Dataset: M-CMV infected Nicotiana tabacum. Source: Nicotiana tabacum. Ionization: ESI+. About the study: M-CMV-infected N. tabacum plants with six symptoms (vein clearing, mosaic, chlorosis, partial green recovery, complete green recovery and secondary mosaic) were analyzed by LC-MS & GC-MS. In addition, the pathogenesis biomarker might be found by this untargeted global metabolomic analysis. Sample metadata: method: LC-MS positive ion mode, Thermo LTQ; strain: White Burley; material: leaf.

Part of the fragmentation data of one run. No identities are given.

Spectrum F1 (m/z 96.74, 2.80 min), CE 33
mz,intensity
54.98,1
68.90,1
78.96,1
96.81,100

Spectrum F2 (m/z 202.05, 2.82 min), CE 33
mz,intensity
153.97,5
155.06,28
156.00,100
183.00,4
183.99,9
184.90,16

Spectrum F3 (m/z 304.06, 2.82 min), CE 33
mz,intensity
199.05,18
285.26,4
286.86,100

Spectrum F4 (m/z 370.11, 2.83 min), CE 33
mz,intensity
177.13,3
335.17,100
352.93,10

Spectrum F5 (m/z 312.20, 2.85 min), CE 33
mz,intensity
162.82,6
294.84,100

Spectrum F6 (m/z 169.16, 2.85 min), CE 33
mz,intensity
122.98,4
136.92,5
140.15,4
140.99,45
149.98,45
150.98,100
151.99,48

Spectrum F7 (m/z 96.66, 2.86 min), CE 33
mz,intensity
95.96,75
96.92,100

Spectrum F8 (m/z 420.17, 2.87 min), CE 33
mz,intensity
145.10,11
162.94,8
205.16,13
216.96,14
241.15,8
252.81,15
258.97,46
270.95,22
277.15,13
294.96,100

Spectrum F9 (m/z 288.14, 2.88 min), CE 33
mz,intensity
160.83,8
180.09,7
217.13,10
235.01,18
252.46,23
253.08,64
270.18,9
270.85,100

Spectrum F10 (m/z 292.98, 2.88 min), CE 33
mz,intensity
144.06,52
209.04,27
238.87,44
249.12,59
257.17,55
259.82,40
261.24,40
274.40,100
275.24,98
277.78,21

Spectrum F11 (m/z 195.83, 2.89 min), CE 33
mz,intensity
163.14,21
163.91,100
177.04,6
178.01,5
181.57,6

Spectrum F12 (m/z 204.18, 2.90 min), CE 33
mz,intensity
185.14,6
186.34,18
187.09,100

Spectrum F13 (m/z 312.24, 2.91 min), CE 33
mz,intensity
162.95,8
294.91,100

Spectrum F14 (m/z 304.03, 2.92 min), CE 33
mz,intensity
198.66,4
199.27,18
285.17,4
286.27,16
286.87,100

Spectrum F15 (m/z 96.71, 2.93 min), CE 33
mz,intensity
69.06,1
96.99,100

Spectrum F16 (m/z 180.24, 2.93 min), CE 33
mz,intensity
131.87,8
133.00,57
134.00,66
135.04,15
147.99,4
151.15,4
161.01,7
162.91,100

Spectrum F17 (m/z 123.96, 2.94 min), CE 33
mz,intensity
67.91,8
106.08,8
106.93,100
124.00,68

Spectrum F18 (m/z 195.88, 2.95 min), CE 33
mz,intensity
163.90,100
177.02,5
177.96,4
181.71,5

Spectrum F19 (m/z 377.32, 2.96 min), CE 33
mz,intensity
243.15,100
244.11,13
359.26,16
360.41,3

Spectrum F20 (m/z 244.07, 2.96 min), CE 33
mz,intensity
197.96,100
198.99,4
226.96,9

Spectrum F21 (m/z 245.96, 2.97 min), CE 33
mz,intensity
199.02,9
199.98,100
228.96,10

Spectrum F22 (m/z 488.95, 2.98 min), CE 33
mz,intensity
197.95,19
200.00,18
244.03,100
245.26,17
246.11,77

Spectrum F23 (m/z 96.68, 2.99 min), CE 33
mz,intensity
95.92,54
96.99,100

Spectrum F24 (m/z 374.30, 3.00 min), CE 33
mz,intensity
185.18,20
212.15,61
328.11,10
329.04,11
340.96,15
342.92,100
355.37,11
356.27,27
357.23,23
360.94,73

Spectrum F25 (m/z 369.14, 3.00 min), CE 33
mz,intensity
130.09,3
172.13,4
177.05,9
189.98,100
352.02,4

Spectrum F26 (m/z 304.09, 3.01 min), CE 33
mz,intensity
199.26,20
285.17,4
286.27,17
286.93,100

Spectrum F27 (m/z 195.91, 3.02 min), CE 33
mz,intensity
149.95,6
163.08,6
163.99,48
177.94,100

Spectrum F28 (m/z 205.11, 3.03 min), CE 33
mz,intensity
148.95,8
168.96,14
169.89,25
174.06,4
177.09,3
186.14,78
187.15,100
188.07,8

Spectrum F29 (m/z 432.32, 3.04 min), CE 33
mz,intensity
198.04,8
216.15,18
234.11,100
235.05,4
252.12,87
269.97,84
396.28,5
414.18,15
415.29,48

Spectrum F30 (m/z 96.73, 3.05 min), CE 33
mz,intensity
95.94,82
96.89,100

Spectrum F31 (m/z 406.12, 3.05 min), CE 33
mz,intensity
209.23,64
226.52,4
227.14,19
374.27,100
375.27,14

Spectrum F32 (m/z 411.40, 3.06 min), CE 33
mz,intensity
201.08,43
203.01,90
230.94,25
249.18,73
327.41,35
351.43,24
353.35,23
355.30,100
393.27,98
394.36,31

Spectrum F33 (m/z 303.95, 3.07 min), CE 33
mz,intensity
199.16,23
285.13,4
286.20,19
286.88,100

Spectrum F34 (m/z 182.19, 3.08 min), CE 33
mz,intensity
99.99,94
133.04,45
133.99,100
135.03,40
136.05,9
149.13,16
149.82,23
162.98,15
164.06,15
165.07,8

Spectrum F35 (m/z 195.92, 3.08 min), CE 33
mz,intensity
163.09,12
163.94,100
177.06,6
178.00,5
181.65,5

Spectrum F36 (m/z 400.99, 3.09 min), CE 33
mz,intensity
121.96,4
174.05,21
189.95,40
239.23,11
250.96,10
295.12,5
351.17,18
352.05,100
382.79,7
383.42,5

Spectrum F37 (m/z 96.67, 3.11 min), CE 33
mz,intensity
95.90,98
97.01,100

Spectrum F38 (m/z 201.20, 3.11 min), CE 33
mz,intensity
71.79,3
153.98,8
168.86,4
182.25,3
183.12,15
184.14,100
185.18,3

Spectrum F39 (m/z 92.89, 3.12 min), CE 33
mz,intensity
60.84,16
64.02,1
73.99,1
74.81,1
93.09,100

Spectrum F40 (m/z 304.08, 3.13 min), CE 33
mz,intensity
199.01,19
285.82,8
286.91,100

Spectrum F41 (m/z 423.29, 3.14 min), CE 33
mz,intensity
261.18,100
262.21,11

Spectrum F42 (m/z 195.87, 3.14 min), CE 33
mz,intensity
149.04,4
163.22,20
163.93,100
177.17,8
178.03,4
181.55,6

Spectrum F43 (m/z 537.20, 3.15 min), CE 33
mz,intensity
281.22,4
343.16,29
357.24,21
375.15,46
505.17,3
519.24,100

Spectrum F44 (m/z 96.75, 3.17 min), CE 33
mz,intensity
95.92,91
96.89,100

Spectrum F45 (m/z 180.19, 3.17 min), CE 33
mz,intensity
132.10,10
133.05,50
134.03,60
135.14,13
146.90,4
147.98,5
151.07,4
160.92,7
162.15,12
163.07,100

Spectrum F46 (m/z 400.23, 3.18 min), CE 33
mz,intensity
144.99,10
162.90,20
241.10,7
250.50,13
251.18,49
258.93,48
277.07,13
294.45,15
295.09,100
383.22,10

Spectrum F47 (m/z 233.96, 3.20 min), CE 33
mz,intensity
217.04,100

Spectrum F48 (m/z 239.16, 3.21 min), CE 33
mz,intensity
182.96,12
192.16,29
193.15,20
197.18,26
206.00,11
207.09,17
211.22,23
220.21,29
221.12,100
222.12,24

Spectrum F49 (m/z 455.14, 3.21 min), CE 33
mz,intensity
239.10,100

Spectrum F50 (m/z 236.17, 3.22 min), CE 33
mz,intensity
218.09,100
219.15,43

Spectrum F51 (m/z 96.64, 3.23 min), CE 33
mz,intensity
95.95,36
96.84,100

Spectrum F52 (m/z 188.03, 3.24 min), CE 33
mz,intensity
170.09,100

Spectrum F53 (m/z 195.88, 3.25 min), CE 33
mz,intensity
163.30,21
164.07,100
176.98,7
177.98,4
181.64,6

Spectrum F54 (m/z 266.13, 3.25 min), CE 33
mz,intensity
231.02,100

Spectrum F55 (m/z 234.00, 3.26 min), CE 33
mz,intensity
217.06,100

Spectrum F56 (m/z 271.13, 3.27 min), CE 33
mz,intensity
126.82,65
148.97,15
167.05,49
181.19,26
209.03,100
210.22,11
225.04,19
227.07,64
252.10,10
253.26,24

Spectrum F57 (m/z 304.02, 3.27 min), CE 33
mz,intensity
199.09,17
271.14,3
285.40,4
286.02,5
286.80,100

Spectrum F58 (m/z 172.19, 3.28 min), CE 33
mz,intensity
152.98,5
154.33,11
155.08,100

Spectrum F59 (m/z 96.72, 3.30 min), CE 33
mz,intensity
95.85,83
96.90,100

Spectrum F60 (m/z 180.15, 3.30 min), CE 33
mz,intensity
132.00,11
133.02,56
134.00,65
134.97,12
148.03,7
151.05,5
161.01,8
161.93,9
163.03,100

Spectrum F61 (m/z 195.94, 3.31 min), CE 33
mz,intensity
163.17,16
164.00,100
177.08,6
178.02,4
181.61,5

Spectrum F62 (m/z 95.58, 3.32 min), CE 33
mz,intensity
94.96,78
95.99,100

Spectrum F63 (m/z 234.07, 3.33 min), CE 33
mz,intensity
217.00,100

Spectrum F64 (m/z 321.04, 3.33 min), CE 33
mz,intensity
181.97,100
302.87,29

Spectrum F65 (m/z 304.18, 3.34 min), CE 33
mz,intensity
199.09,15
285.50,9
286.75,100

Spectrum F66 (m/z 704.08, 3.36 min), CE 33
mz,intensity
492.37,3
524.41,40
542.22,7
654.39,5
686.28,100

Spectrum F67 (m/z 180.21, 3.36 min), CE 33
mz,intensity
123.07,4
132.00,10
133.05,72
134.04,79
135.00,17
148.00,7
151.03,6
161.08,9
162.18,32
163.15,100

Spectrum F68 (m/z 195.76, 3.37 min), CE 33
mz,intensity
163.02,15
163.99,100
177.00,6
178.06,5
181.90,4

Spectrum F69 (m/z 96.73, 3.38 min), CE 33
mz,intensity
68.90,1
96.88,100

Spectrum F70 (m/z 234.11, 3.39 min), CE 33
mz,intensity
217.07,100

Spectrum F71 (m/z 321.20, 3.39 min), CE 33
mz,intensity
164.15,3
181.99,100
303.08,14

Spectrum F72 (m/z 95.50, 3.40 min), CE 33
mz,intensity
94.91,67
95.89,100

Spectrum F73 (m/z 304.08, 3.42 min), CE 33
mz,intensity
199.12,16
285.33,4
286.86,100

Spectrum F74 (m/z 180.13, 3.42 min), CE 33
mz,intensity
132.06,10
132.90,43
133.97,43
135.07,11
148.00,5
151.09,4
160.89,5
162.10,15
162.97,100

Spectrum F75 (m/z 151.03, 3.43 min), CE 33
mz,intensity
122.23,3
123.04,100
123.97,25
151.02,26

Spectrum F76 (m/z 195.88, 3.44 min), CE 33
mz,intensity
163.07,19
163.79,100
177.03,7
178.01,4
181.68,7

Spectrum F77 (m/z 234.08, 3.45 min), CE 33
mz,intensity
151.09,10
217.03,100

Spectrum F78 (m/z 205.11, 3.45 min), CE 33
mz,intensity
148.98,11
168.99,10
170.04,31
185.92,52
186.98,100
187.99,8

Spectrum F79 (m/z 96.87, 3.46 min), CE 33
mz,intensity
95.85,84
96.87,100

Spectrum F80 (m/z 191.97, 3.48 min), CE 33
mz,intensity
174.96,100

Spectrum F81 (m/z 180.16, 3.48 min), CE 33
mz,intensity
90.87,4
132.00,10
132.88,45
133.97,47
135.03,9
147.95,6
151.03,4
161.11,8
162.15,17
162.90,100

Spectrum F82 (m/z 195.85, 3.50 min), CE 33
mz,intensity
162.92,15
163.88,100
177.13,5
178.09,4
181.71,5

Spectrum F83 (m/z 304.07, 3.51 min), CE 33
mz,intensity
199.19,18
285.22,4
286.24,14
286.97,100

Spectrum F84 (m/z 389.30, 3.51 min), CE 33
mz,intensity
312.29,11
313.22,100
314.23,33
325.29,47
326.32,25
343.32,18
344.39,9
370.51,8
371.38,80
372.43,42

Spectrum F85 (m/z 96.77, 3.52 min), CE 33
mz,intensity
95.90,100
96.95,98

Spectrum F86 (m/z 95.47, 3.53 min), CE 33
mz,intensity
67.07,1
83.10,1
95.83,100

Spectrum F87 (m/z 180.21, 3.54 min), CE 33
mz,intensity
122.91,3
132.02,10
133.07,60
134.01,74
135.01,13
147.95,5
151.01,4
161.10,7
162.07,12
162.95,100

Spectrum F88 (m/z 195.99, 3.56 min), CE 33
mz,intensity
163.11,16
163.82,100
177.15,4
178.07,4
181.60,6

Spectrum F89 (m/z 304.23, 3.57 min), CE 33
mz,intensity
199.11,16
285.39,5
286.84,100

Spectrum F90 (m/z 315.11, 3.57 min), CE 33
mz,intensity
191.99,32
255.08,21
256.13,10
273.20,32
285.19,7
287.17,32
297.15,17
298.14,8
300.15,100
301.21,15

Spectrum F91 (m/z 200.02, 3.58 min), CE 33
mz,intensity
181.07,3
182.06,100

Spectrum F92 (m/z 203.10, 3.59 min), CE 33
mz,intensity
158.92,100
160.01,23
184.36,7
185.15,21

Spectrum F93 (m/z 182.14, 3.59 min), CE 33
mz,intensity
133.01,50
134.07,100
135.06,48
136.08,7
161.98,3

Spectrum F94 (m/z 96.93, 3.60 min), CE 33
mz,intensity
96.00,97
96.87,100

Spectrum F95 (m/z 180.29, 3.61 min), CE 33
mz,intensity
131.96,7
132.91,73
133.97,100
134.99,19
161.92,3

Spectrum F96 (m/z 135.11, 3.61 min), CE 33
mz,intensity
88.87,3
135.01,100

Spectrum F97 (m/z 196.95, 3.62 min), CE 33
mz,intensity
135.96,8
151.11,10
154.92,11
163.01,92
164.15,100
165.16,58
169.10,8
177.94,47
179.02,66
180.13,87

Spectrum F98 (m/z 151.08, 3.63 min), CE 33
mz,intensity
122.00,14
123.01,100
123.91,11
132.91,4
151.05,28

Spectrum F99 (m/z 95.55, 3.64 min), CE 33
mz,intensity
94.91,72
95.88,100

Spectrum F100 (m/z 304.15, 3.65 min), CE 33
mz,intensity
199.07,19
285.28,6
286.21,10
286.81,100

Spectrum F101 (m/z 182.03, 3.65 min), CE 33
mz,intensity
133.01,53
133.94,100
135.00,37
136.00,5
150.02,3

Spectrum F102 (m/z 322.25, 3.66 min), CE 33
mz,intensity
305.29,100

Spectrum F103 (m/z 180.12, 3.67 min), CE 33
mz,intensity
132.13,22
132.94,89
133.97,100
135.00,19
151.00,5
160.90,7
162.13,8
163.02,34

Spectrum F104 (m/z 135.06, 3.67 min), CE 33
mz,intensity
88.89,17
106.91,1
117.00,1
134.91,100

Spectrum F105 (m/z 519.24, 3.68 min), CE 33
mz,intensity
217.16,5
291.21,7
321.24,15
323.30,49
327.13,19
339.08,32
341.33,100
357.23,62
501.08,11

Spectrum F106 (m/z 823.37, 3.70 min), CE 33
mz,intensity
357.05,3
628.93,3
629.60,14
643.37,44
659.40,3
661.36,100
791.29,3
804.71,3
805.40,6

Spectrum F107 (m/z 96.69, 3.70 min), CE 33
mz,intensity
68.94,1
96.97,100

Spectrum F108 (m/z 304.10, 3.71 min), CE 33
mz,intensity
199.07,20
285.12,7
286.23,15
286.90,100

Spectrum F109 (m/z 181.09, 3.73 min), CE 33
mz,intensity
132.00,7
132.93,68
133.90,100
134.99,22
148.96,4
161.92,4
163.03,23

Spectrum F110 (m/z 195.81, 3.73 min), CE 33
mz,intensity
163.06,19
163.93,100
177.06,6
178.10,5
181.76,5

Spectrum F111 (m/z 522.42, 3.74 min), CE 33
mz,intensity
192.15,16
193.12,6
227.18,5
328.52,14
329.39,100
330.35,20
331.24,6
503.38,21
504.41,45
505.46,25

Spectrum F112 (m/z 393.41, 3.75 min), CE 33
mz,intensity
148.93,100
150.03,55
185.15,56
203.07,67
231.22,45
260.96,64
273.11,42
279.28,25
280.00,46
384.30,28

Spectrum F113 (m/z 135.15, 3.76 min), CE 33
mz,intensity
88.96,52
106.80,3
116.99,2
135.09,100

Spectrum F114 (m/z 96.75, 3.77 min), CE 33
mz,intensity
68.94,1
96.95,100

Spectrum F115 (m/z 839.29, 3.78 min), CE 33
mz,intensity
627.53,4
659.26,39
677.43,5
788.59,6
789.43,8
802.43,7
803.46,4
820.34,8
821.38,100

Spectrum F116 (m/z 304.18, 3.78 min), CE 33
mz,intensity
199.04,19
200.12,3
285.42,4
286.28,11
286.89,100

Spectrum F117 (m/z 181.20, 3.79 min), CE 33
mz,intensity
131.99,6
132.96,63
133.94,100
135.02,26
149.09,5
162.10,5
163.01,19

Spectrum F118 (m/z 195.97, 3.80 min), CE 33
mz,intensity
163.15,25
163.89,100
177.10,6
178.05,5
181.81,5
